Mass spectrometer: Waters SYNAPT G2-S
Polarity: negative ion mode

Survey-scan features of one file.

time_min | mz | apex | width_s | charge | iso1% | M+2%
1.52 | 463.108 | 2.6e4 | 3 | 1 | 19 | -
1.52 | 329.087 | 1.2e4 | 4 | - | - | -
1.53 | 230.114 | 2.1e4 | 3 | - | - | -
1.53 | 187.108 | 7.6e3 | 3 | - | - | -
1.53 | 289.056 | 6.5e3 | 3 | - | - | -
1.53 | 297.118 | 4.6e3 | 3 | - | - | -
1.53 | 265.092 | 4.1e3 | 5 | - | - | -
1.55 | 142.050 | 6.8e3 | 8 | 1 | 7 | -
1.57 | 268.049 | 8.6e3 | 3 | - | - | -
1.59 | 258.991 | 1.6e4 | 6 | - | - | -
1.59 | 238.020 | 5.5e3 | 6 | 1 | 8 | 9
1.60 | 211.037 | 8.2e3 | 3 | - | - | -
1.60 | 315.071 | 6.7e3 | 5 | 1 | 15 | -
1.60 | 374.076 | 5.6e3 | 5 | - | - | -
1.60 | 252.054 | 4.1e3 | 3 | - | - | -
1.60 | 338.090 | 4.0e3 | 5 | - | - | -
1.62 | 202.071 | 7.5e4 | 4 | - | - | -
1.62 | 283.068 | 7.1e4 | 3 | - | - | -
1.62 | 204.980 | 2.5e4 | 6 | 1 | 7 | 5
1.62 | 191.019 | 5.3e3 | 28 | - | - | -
1.62 | 263.022 | 4.7e3 | 4 | - | - | -
1.62 | 160.061 | 4.4e3 | 4 | - | - | -
1.65 | 218.996 | 4.1e4 | 4 | 1 | 7 | 5
1.65 | 147.065 | 2.0e4 | 4 | - | - | -
1.65 | 111.008 | 9.7e3 | 5 | - | - | -
1.65 | 270.108 | 9.3e3 | 5 | - | - | -
1.65 | 205.034 | 8.7e3 | 4 | - | - | -
1.65 | 264.054 | 8.6e3 | 4 | - | - | -
1.65 | 288.119 | 6.8e3 | 5 | - | - | -
1.65 | 253.082 | 5.4e3 | 8 | - | - | -
1.65 | 347.098 | 4.4e3 | 4 | - | - | -
1.68 | 215.103 | 9.3e4 | 4 | - | - | -
1.68 | 309.114 | 9.2e3 | 5 | - | - | -
1.70 | 301.055 | 5.3e5 | 7 | 1 | 9 | 1
1.70 | 603.119 | 3.8e4 | 5 | 1 | 23 | -
1.70 | 203.001 | 3.1e4 | 3 | - | - | -
1.70 | 227.996 | 1.7e4 | 6 | - | - | -
1.70 | 331.066 | 1.5e4 | 3 | - | - | -
1.70 | 125.024 | 9.6e3 | 7 | 1 | 7 | -
1.70 | 283.140 | 8.3e3 | 5 | - | - | -
1.70 | 137.024 | 8.3e3 | 4 | - | - | -
1.70 | 323.037 | 6.4e3 | 6 | - | - | -
1.70 | 299.075 | 4.8e3 | 6 | - | - | -
1.72 | 411.108 | 9.2e3 | 5 | - | - | -
1.73 | 241.082 | 1.0e4 | 3 | - | - | -
1.73 | 142.050 | 7.3e3 | 4 | - | - | -
1.73 | 173.045 | 6.2e3 | 3 | - | - | -
1.73 | 285.061 | 5.4e3 | 3 | - | - | -
1.73 | 191.055 | 4.7e3 | 6 | - | - | -
1.75 | 263.022 | 8.7e4 | 4 | 1 | 8 | 4
1.75 | 113.023 | 3.0e4 | 4 | 1 | 6 | -
1.75 | 263.999 | 2.3e4 | 3 | 1 | 10 | -
1.75 | 201.009 | 2.0e4 | 3 | - | - | -
1.75 | 477.123 | 1.7e4 | 3 | - | - | -
1.75 | 175.024 | 1.4e4 | 6 | 1 | 7 | -
1.75 | 246.991 | 9.5e3 | 5 | - | - | -
1.75 | 249.061 | 8.8e3 | 4 | - | - | -
1.75 | 305.081 | 6.8e3 | 4 | - | - | -
1.75 | 343.066 | 5.7e3 | 3 | - | - | -
1.75 | 306.064 | 5.6e3 | 4 | - | - | -
1.75 | 277.083 | 5.4e3 | 4 | - | - | -
1.75 | 294.064 | 5.2e3 | 4 | - | - | -
1.75 | 265.082 | 4.5e3 | 3 | - | - | -
1.75 | 230.996 | 4.2e3 | 5 | - | - | -
1.77 | 380.061 | 1.5e5 | 4 | 1 | 14 | 3
1.77 | 229.118 | 4.1e4 | 4 | - | - | -
1.77 | 317.050 | 2.5e4 | 3 | - | - | -
1.77 | 188.092 | 1.7e4 | 4 | 1 | 8 | -
1.77 | 232.975 | 1.2e4 | 4 | - | - | -
1.77 | 187.108 | 4.9e3 | 4 | - | - | -
1.77 | 204.030 | 4.5e3 | 6 | - | - | -
1.79 | 401.108 | 2.6e4 | 3 | - | - | -
1.79 | 220.064 | 2.5e4 | 3 | - | - | -
1.79 | 259.129 | 1.5e4 | 3 | - | - | -
1.79 | 220.975 | 1.3e4 | 4 | - | - | -
1.79 | 413.107 | 5.6e3 | 4 | 1 | 31 | -
1.79 | 167.034 | 4.4e3 | 8 | - | - | -
1.79 | 329.086 | 4.0e3 | 5 | - | - | -
1.80 | 295.129 | 1.2e5 | 4 | 1 | 12 | -
1.80 | 161.045 | 6.1e4 | 4 | - | - | -
1.80 | 248.005 | 2.9e4 | 3 | - | - | -
1.80 | 144.066 | 2.6e4 | 4 | - | - | -
1.80 | 287.124 | 1.7e4 | 3 | - | - | -
1.80 | 101.024 | 9.4e3 | 4 | - | - | -
1.80 | 183.029 | 8.7e3 | 4 | - | - | -
1.80 | 477.088 | 6.7e3 | 4 | - | - | -
1.80 | 271.129 | 5.4e3 | 7 | - | - | -
1.80 | 337.027 | 5.2e3 | 5 | - | - | -
1.80 | 290.033 | 3.9e3 | 4 | - | - | -
1.82 | 357.082 | 1.8e5 | 4 | - | - | -
1.82 | 218.102 | 1.7e5 | 4 | - | - | -
1.82 | 324.093 | 2.4e4 | 5 | 1 | 13 | -
1.82 | 263.076 | 2.2e4 | 5 | - | - | -
1.82 | 206.996 | 1.7e4 | 5 | - | - | -
1.82 | 214.071 | 1.6e4 | 5 | - | - | -
1.82 | 285.144 | 1.4e4 | 4 | - | - | -
1.82 | 179.035 | 6.6e3 | 5 | - | - | -
1.82 | 277.038 | 6.4e3 | 5 | - | - | -
1.82 | 379.067 | 5.5e3 | 4 | - | - | -
1.82 | 395.064 | 5.0e3 | 5 | - | - | -
1.82 | 162.022 | 4.9e3 | 9 | - | - | -
1.84 | 315.071 | 1.0e5 | 7 | 1 | 11 | 2
1.84 | 274.002 | 1.4e4 | 4 | - | - | -
1.84 | 200.002 | 1.4e4 | 5 | - | - | -
1.84 | 277.001 | 9.4e3 | 5 | - | - | -
1.84 | 249.007 | 8.9e3 | 6 | - | - | -
1.84 | 279.107 | 8.1e3 | 4 | - | - | -
1.84 | 281.991 | 6.2e3 | 4 | - | - | -
1.84 | 197.045 | 4.1e3 | 6 | - | - | -
1.84 | 275.113 | 4.1e3 | 7 | - | - | -
1.87 | 303.071 | 4.1e4 | 4 | 1 | 12 | -
1.87 | 208.064 | 1.5e4 | 4 | - | - | -
1.87 | 137.024 | 1.2e4 | 4 | - | - | -
1.87 | 218.996 | 1.2e4 | 5 | - | - | -
1.87 | 128.035 | 9.7e3 | 5 | - | - | -
1.87 | 305.033 | 7.5e3 | 6 | - | - | -
1.87 | 194.045 | 7.4e3 | 5 | - | - | -
1.87 | 265.086 | 4.4e3 | 5 | - | - | -
1.88 | 232.976 | 5.2e4 | 5 | - | - | -
1.88 | 233.012 | 3.8e4 | 7 | 1 | 7 | 4
1.88 | 245.012 | 1.4e4 | 3 | - | - | -
1.88 | 266.066 | 1.3e4 | 5 | - | - | -
1.88 | 153.019 | 1.3e4 | 5 | - | - | -
1.88 | 328.067 | 1.0e4 | 7 | - | - | -
1.90 | 261.007 | 5.6e5 | 4 | 1 | 7 | 4
1.90 | 217.017 | 4.0e5 | 3 | 1 | 7 | 3
1.90 | 246.991 | 3.8e5 | 4 | 1 | 6 | 3
1.90 | 308.080 | 6.5e4 | 4 | - | - | -
1.90 | 167.034 | 5.6e4 | 4 | 1 | 7 | -
1.90 | 137.060 | 2.3e4 | 6 | 1 | 10 | -
1.90 | 203.001 | 1.5e4 | 4 | - | - | -
1.90 | 152.011 | 1.1e4 | 3 | - | - | -
1.90 | 123.044 | 7.9e3 | 5 | 1 | 10 | -
1.92 | 204.030 | 8.3e4 | 3 | 1 | 9 | -
1.92 | 160.040 | 7.2e4 | 3 | 1 | 9 | -
1.92 | 272.059 | 2.5e4 | 3 | - | - | -
1.92 | 324.072 | 1.5e4 | 4 | - | - | -
1.92 | 409.080 | 1.2e4 | 5 | - | - | -
1.92 | 276.054 | 8.4e3 | 3 | - | - | -
1.92 | 451.171 | 6.9e3 | 3 | - | - | -
1.92 | 415.088 | 6.8e3 | 4 | 1 | 17 | -
1.92 | 227.103 | 5.2e3 | 6 | - | - | -
1.93 | 285.058 | 1.6e4 | 4 | - | - | -
1.93 | 274.038 | 6.1e3 | 4 | - | - | -
1.93 | 369.082 | 5.8e3 | 4 | - | - | -
1.95 | 230.996 | 1.5e6 | 4 | - | - | -
1.95 | 151.039 | 8.5e4 | 4 | 1 | 7 | -
1.95 | 232.993 | 4.8e4 | 4 | 1 | 6 | -
1.95 | 315.072 | 3.3e4 | 4 | 1 | 14 | -
1.95 | 238.075 | 2.5e4 | 3 | - | - | -
1.95 | 345.039 | 6.3e3 | 4 | 1 | 14 | -
1.95 | 179.034 | 6.1e3 | 4 | - | - | -
1.95 | 187.006 | 5.5e3 | 4 | - | - | -
1.95 | 275.023 | 4.9e3 | 4 | - | - | -
1.95 | 107.049 | 4.8e3 | 6 | - | - | -
1.95 | 284.124 | 3.9e3 | 10 | - | - | -
1.97 | 181.050 | 6.2e4 | 3 | 1 | 9 | -
1.97 | 258.991 | 3.8e4 | 4 | 1 | 10 | 3
1.97 | 371.098 | 1.7e4 | 5 | - | - | -
1.97 | 163.039 | 1.2e4 | 3 | - | - | -
1.97 | 224.056 | 8.7e3 | 4 | - | - | -
1.97 | 264.090 | 8.1e3 | 4 | - | - | -
1.97 | 135.044 | 6.9e3 | 4 | - | - | -
1.97 | 302.033 | 5.4e3 | 4 | - | - | -
1.97 | 609.146 | 4.5e3 | 5 | 1 | 28 | -
1.99 | 286.002 | 8.2e4 | 4 | 1 | 9 | 5
1.99 | 355.066 | 1.4e4 | 5 | 1 | 12 | -
1.99 | 335.134 | 9.7e3 | 6 | 1 | 17 | -
1.99 | 399.092 | 8.0e3 | 6 | - | - | -
1.99 | 304.049 | 7.9e3 | 4 | - | - | -
1.99 | 162.055 | 5.4e3 | 4 | - | - | -
1.99 | 193.035 | 5.1e3 | 4 | - | - | -
1.99 | 206.045 | 4.8e3 | 4 | - | - | -
1.99 | 249.007 | 3.9e3 | 4 | - | - | -
2.00 | 204.981 | 3.9e5 | 5 | 1 | 5 | 3
2.00 | 433.113 | 5.2e4 | 4 | 1 | 17 | -
2.00 | 231.993 | 4.5e4 | 4 | - | - | -
2.00 | 125.024 | 3.0e4 | 6 | 1 | 7 | -
2.00 | 324.072 | 2.5e4 | 3 | 1 | 14 | -
2.00 | 414.139 | 1.0e4 | 3 | - | - | -
2.00 | 188.035 | 8.6e3 | 4 | - | - | -
2.00 | 216.981 | 7.8e3 | 10 | - | - | -
2.00 | 152.035 | 6.1e3 | 4 | - | - | -
2.00 | 306.101 | 4.8e3 | 5 | - | - | -
2.00 | 361.113 | 4.6e3 | 5 | - | - | -
2.00 | 123.008 | 4.2e3 | 5 | - | - | -
2.00 | 261.088 | 4.0e3 | 4 | - | - | -
2.02 | 144.045 | 2.3e4 | 4 | 1 | 11 | -
2.02 | 326.087 | 1.4e4 | 6 | - | - | -
2.02 | 303.017 | 9.7e3 | 5 | - | - | -
2.02 | 223.061 | 5.7e3 | 6 | - | - | -
2.02 | 137.024 | 5.7e3 | 6 | - | - | -
2.02 | 227.996 | 5.7e3 | 6 | 1 | 13 | -
2.02 | 301.055 | 4.8e3 | 6 | - | - | -
2.05 | 285.061 | 4.0e4 | 4 | 1 | 11 | -
2.05 | 278.106 | 2.0e4 | 4 | - | - | -
2.05 | 400.961 | 8.4e3 | 5 | - | - | -
2.05 | 156.066 | 6.7e3 | 7 | - | - | -
2.07 | 188.986 | 1.3e6 | 6 | 1 | 5 | 3
2.07 | 109.029 | 1.5e5 | 5 | 1 | 5 | -
